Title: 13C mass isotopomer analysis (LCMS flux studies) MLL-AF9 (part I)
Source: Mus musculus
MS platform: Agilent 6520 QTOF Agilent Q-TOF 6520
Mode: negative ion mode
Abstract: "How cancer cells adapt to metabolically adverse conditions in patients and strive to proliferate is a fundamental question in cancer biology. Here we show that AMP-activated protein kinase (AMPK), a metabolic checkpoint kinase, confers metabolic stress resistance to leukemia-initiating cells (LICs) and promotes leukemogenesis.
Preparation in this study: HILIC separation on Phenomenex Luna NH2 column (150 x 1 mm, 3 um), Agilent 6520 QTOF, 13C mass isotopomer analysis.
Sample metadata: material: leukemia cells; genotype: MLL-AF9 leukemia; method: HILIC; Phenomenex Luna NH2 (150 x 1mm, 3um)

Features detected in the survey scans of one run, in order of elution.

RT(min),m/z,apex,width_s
10.19,288.067,1.7e3,65
10.19,864.560,1.6e3,5
10.19,333.100,1.4e3,24
10.19,429.105,1.3e3,12
10.20,272.006,4.7e3,20
10.20,849.640,2.3e3,53
10.20,466.151,1.4e3,19
10.20,431.175,1.3e3,60
10.22,332.062,3.8e3,8
10.22,274.049,3.2e3,14
10.22,673.481,1.6e3,71
10.22,598.282,1.5e3,32
10.22,391.287,1.4e3,86
10.22,192.957,1.3e3,9
10.22,517.149,1.3e3,86
10.24,345.090,4.5e3,58
10.25,331.106,2.9e3,82
10.25,646.454,1.7e3,52
10.25,598.287,1.5e3,9
10.27,821.563,1.8e3,37
10.27,316.063,1.4e3,102
10.29,237.087,3.1e3,31
10.29,822.574,2.2e3,100
10.29,143.104,1.8e3,9
10.29,306.075,1.3e3,56
10.30,577.498,5.3e3,116
10.30,242.081,1.8e3,6
10.32,175.057,4.8e3,11
10.32,334.060,1.8e3,12
10.32,285.101,1.6e3,8
10.32,384.119,1.5e3,21
10.34,871.683,1.8e3,164
10.34,372.135,1.3e3,63
10.35,274.051,3.2e3,57
10.35,208.028,1.9e3,36
10.35,136.033,1.7e3,18
10.35,177.031,1.3e3,63
10.37,383.113,6.0e3,21
10.37,257.924,2.9e3,43
10.37,388.132,2.5e3,53
10.37,260.920,1.5e3,32
10.40,239.003,3.5e3,47
10.40,807.568,2.1e3,43
10.40,271.158,1.3e3,11
10.42,811.532,6.0e3,81
10.42,119.035,3.0e3,117
10.42,317.097,1.7e3,13
10.44,267.097,4.0e3,18
10.44,329.093,3.3e3,45
10.45,515.271,1.4e3,38
10.45,333.103,1.4e3,33
10.49,283.263,2.4e3,186
10.50,326.034,1.9e3,29
10.50,347.090,1.7e3,38
10.50,330.123,1.6e3,7
10.50,763.566,1.6e3,21
10.50,864.566,1.5e3,11
10.50,724.514,1.3e3,39
10.50,236.074,1.3e3,5
10.52,432.118,5.0e3,33
10.52,316.980,2.0e3,54
10.52,143.106,1.9e3,92
10.54,423.094,1.6e3,44
10.55,330.080,2.3e3,13
10.55,260.917,2.0e3,22
10.55,216.096,1.7e3,13
10.55,248.042,1.6e3,9
10.55,466.151,1.3e3,17
10.57,205.081,3.5e3,37
10.57,748.524,2.2e3,164
10.57,434.117,2.0e3,31
10.57,234.921,1.6e3,26
10.59,796.545,2.4e3,49
10.59,242.078,2.1e3,21
10.59,445.133,1.8e3,32
10.59,426.161,1.7e3,34
10.59,433.135,1.4e3,11
10.59,317.100,1.4e3,14
10.60,760.512,6.0e3,160
10.60,175.053,4.4e3,11
10.60,397.144,2.5e3,33
10.60,246.109,1.4e3,11
10.62,329.094,2.9e3,30
10.62,326.038,2.0e3,8
10.62,466.144,1.4e3,24
10.62,202.082,1.3e3,20
10.64,634.248,1.7e3,51
10.64,197.807,1.3e3,39
10.64,303.079,1.3e3,30
10.65,321.128,2.9e3,33
10.65,136.938,1.5e3,11
10.65,391.286,1.4e3,52
10.65,214.915,1.3e3,5
10.65,214.049,1.3e3,9
10.67,255.232,3.3e3,250
10.67,465.147,2.4e3,57
10.67,311.910,1.6e3,67
10.67,406.157,1.3e3,79
10.69,267.098,4.3e3,26
10.69,761.517,3.1e3,106
